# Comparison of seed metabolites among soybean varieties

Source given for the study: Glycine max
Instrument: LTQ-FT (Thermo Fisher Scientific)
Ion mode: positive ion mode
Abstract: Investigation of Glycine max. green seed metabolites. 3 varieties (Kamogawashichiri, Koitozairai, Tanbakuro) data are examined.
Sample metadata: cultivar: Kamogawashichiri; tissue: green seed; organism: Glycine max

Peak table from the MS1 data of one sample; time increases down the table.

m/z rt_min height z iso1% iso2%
784.997 35.07 4.6e3 - - -
1030.717 35.07 4.2e3 - - -
980.410 35.07 3.5e3 - - -
1288.245 35.07 3.4e3 - - -
774.349 35.07 3.1e3 - - -
1119.692 35.07 2.4e3 - - -
980.126 35.07 2.3e3 - - -
1141.659 35.07 2.2e3 - - -
785.331 35.07 2.2e3 - - -
966.156 35.07 1.8e3 3 122 -
981.114 35.07 1.6e3 - - -
609.243 35.07 1.4e3 - - -
1102.788 35.07 1.3e3 - - -
784.638 35.07 1.2e3 - - -
625.276 35.11 5.9e3 - - -
971.523 35.11 5.1e3 - - -
714.519 35.11 4.9e3 - - -
824.976 35.11 2.9e3 - - -
967.683 35.11 2.8e3 - - -
1307.920 35.11 2.7e3 - - -
966.371 35.11 2.7e3 - - -
1101.749 35.11 2.7e3 1 65 -
1288.581 35.11 2.4e3 - - -
773.795 35.11 2.1e3 - - -
304.634 35.11 2.1e3 - - -
773.121 35.11 2.0e3 - - -
785.088 35.11 1.5e3 - - -
773.668 35.11 1.1e3 - - -
784.375 35.15 3.1e3 - - -
773.174 35.15 2.6e3 - - -
1307.251 35.15 2.6e3 - - -
1118.641 35.15 2.1e3 - - -
810.461 35.15 2.1e3 - - -
773.214 35.15 1.9e3 2 75 -
1069.559 35.15 1.8e3 - - -
784.289 35.15 1.2e3 - - -
716.559 35.19 4.9e3 - - -
784.976 35.19 4.5e3 - - -
1030.969 35.19 3.2e3 - - -
469.354 35.19 2.7e3 - - -
236.184 35.19 2.5e3 - - -
490.455 35.19 9.2e2 - - -
485.287 35.23 6.4e3 - - -
980.660 35.23 5.5e3 - - -
773.308 35.23 3.4e3 - - -
773.575 35.23 2.6e3 - - -
685.480 35.23 2.5e3 - - -
715.592 35.23 2.1e3 - - -
778.538 35.23 2.0e3 - - -
378.030 35.23 1.9e3 - - -
980.224 35.27 2.3e3 - - -
981.411 35.27 1.9e3 - - -
810.943 35.27 1.8e3 - - -
1119.820 35.27 1.8e3 - - -
965.972 35.27 1.7e3 - - -
380.038 35.27 1.7e3 - - -
773.906 35.27 1.7e3 - - -
966.750 35.27 1.6e3 - - -
378.040 35.31 3.7e3 - - -
1306.917 35.31 3.2e3 - - -
391.284 35.31 2.1e3 - - -
773.708 35.31 1.9e3 - - -
785.016 35.31 1.9e3 - - -
773.467 35.31 1.7e3 - - -
378.015 35.35 2.4e3 - - -
784.927 35.35 2.1e3 - - -
893.620 35.35 1.5e3 - - -
773.690 35.35 1.3e3 - - -
378.047 35.35 1.3e3 - - -
963.450 35.39 6.3e3 - - -
446.759 35.39 4.8e3 - - -
963.050 35.39 3.9e3 - - -
893.913 35.39 2.6e3 - - -
539.619 35.39 2.5e3 - - -
539.631 35.39 2.3e3 - - -
1141.946 35.42 5.2e3 - - -
1141.746 35.42 3.9e3 - - -
446.750 35.42 3.0e3 - - -
269.814 35.42 2.8e3 - - -
446.707 35.42 2.6e3 - - -
1189.555 35.42 2.6e3 - - -
952.046 35.42 2.5e3 - - -
446.983 35.42 2.3e3 - - -
1204.313 35.42 2.2e3 - - -
446.769 35.42 2.0e3 - - -
378.030 35.42 1.8e3 - - -
894.632 35.42 1.7e3 - - -
784.818 35.42 1.4e3 - - -
785.055 35.42 8.9e2 - - -
446.761 35.46 5.5e3 - - -
963.250 35.46 5.3e3 - - -
446.713 35.46 3.2e3 2 41 -
811.921 35.46 3.1e3 - - -
743.438 35.46 2.9e3 - - -
446.990 35.46 2.7e3 - - -
446.720 35.46 2.5e3 - - -
773.289 35.46 1.7e3 - - -
784.849 35.46 1.1e3 - - -
963.852 35.49 3.7e3 - - -
761.449 35.49 2.6e3 - - -
381.036 35.49 2.1e3 - - -
893.882 35.49 2.1e3 - - -
894.346 35.49 1.6e3 - - -
378.015 35.53 2.3e3 - - -
1119.647 35.53 1.6e3 - - -
893.275 35.53 1.6e3 - - -
485.294 35.53 1.3e3 - - -
1189.808 35.57 3.4e3 - - -
784.932 35.57 2.9e3 - - -
715.576 35.57 2.2e3 - - -
1101.577 35.57 1.8e3 1 89 -
785.314 35.57 1.6e3 - - -
980.228 35.57 1.6e3 - - -
784.690 35.57 1.4e3 - - -
714.482 35.61 3.8e3 - - -
773.393 35.61 2.3e3 - - -
966.749 35.61 1.7e3 - - -
966.054 35.61 1.3e3 - - -
980.563 35.61 1.1e3 - - -
980.660 35.66 3.1e3 - - -
784.395 35.66 2.6e3 - - -
785.132 35.66 2.6e3 - - -
476.262 35.70 1.8e3 - - -
981.127 35.70 1.8e3 - - -
810.326 35.70 1.6e3 - - -
1102.791 35.70 1.6e3 - - -
785.036 35.70 1.0e3 - - -
810.851 35.70 9.2e2 - - -
1288.249 35.74 2.5e3 - - -
966.121 35.74 2.3e3 - - -
966.726 35.74 1.7e3 - - -
773.267 35.74 1.7e3 - - -
1102.621 35.74 1.5e3 - - -
1140.619 35.74 1.4e3 - - -
773.067 35.74 1.3e3 - - -
1118.691 35.78 3.8e3 - - -
1101.747 35.78 2.9e3 - - -
773.107 35.78 2.4e3 - - -
784.375 35.78 1.8e3 2 104 -
715.486 35.78 1.8e3 - - -
773.466 35.78 1.8e3 - - -
376.048 35.78 1.7e3 - - -
772.907 35.78 1.6e3 - - -
773.976 35.78 8.3e2 - - -
773.374 35.82 2.8e3 - - -
1023.554 35.82 2.3e3 - - -
551.352 35.82 2.1e3 - - -
1307.585 35.82 2.0e3 - - -
785.578 35.82 1.1e3 - - -
784.977 35.86 4.1e3 - - -
784.733 35.86 3.9e3 - - -
966.226 35.86 2.4e3 - - -
981.260 35.86 1.5e3 - - -
810.394 35.86 1.4e3 - - -
966.305 35.86 1.3e3 - - -
1119.639 35.86 1.3e3 - - -
966.975 35.86 1.2e3 - - -
981.505 35.86 1.0e3 - - -
679.391 35.90 6.0e3 - - -
784.777 35.90 4.5e3 - - -
773.574 35.90 2.5e3 - - -
714.531 35.90 2.2e3 - - -
377.041 35.90 2.0e3 - - -
966.404 35.90 1.9e3 2 80 -
1102.754 35.90 1.7e3 - - -
966.872 35.90 1.5e3 - - -
392.468 35.90 1.3e3 - - -
966.249 35.95 2.0e3 - - -
773.415 35.95 1.6e3 - - -
1101.828 35.95 1.6e3 - - -
773.489 35.95 1.5e3 - - -
236.184 35.98 2.8e3 - - -
378.039 35.98 2.8e3 - - -
378.016 35.98 2.1e3 - - -
785.334 35.98 1.5e3 - - -
785.135 35.98 1.4e3 - - -
966.151 35.98 1.4e3 - - -
304.641 35.98 1.3e3 - - -
967.687 36.03 2.9e3 - - -
702.507 36.03 2.5e3 - - -
1119.693 36.03 2.2e3 - - -
380.022 36.03 1.3e3 - - -
774.350 36.07 1.8e3 - - -
773.709 36.07 1.8e3 - - -
773.288 36.07 1.6e3 - - -
784.467 36.07 1.3e3 - - -
1059.574 36.11 3.0e3 - - -
784.490 36.11 1.5e3 3 92 -
714.607 36.11 1.3e3 - - -
745.525 36.11 1.1e3 - - -
357.273 36.11 8.7e2 - - -
714.572 36.15 3.3e3 - - -
714.588 36.15 2.7e3 - - -
1146.755 36.15 2.1e3 - - -
784.335 36.15 1.9e3 - - -
965.866 36.15 1.4e3 - - -
980.812 36.15 1.2e3 - - -
266.226 36.15 1.2e3 - - -
980.159 36.15 1.1e3 - - -
784.534 36.19 2.5e3 - - -
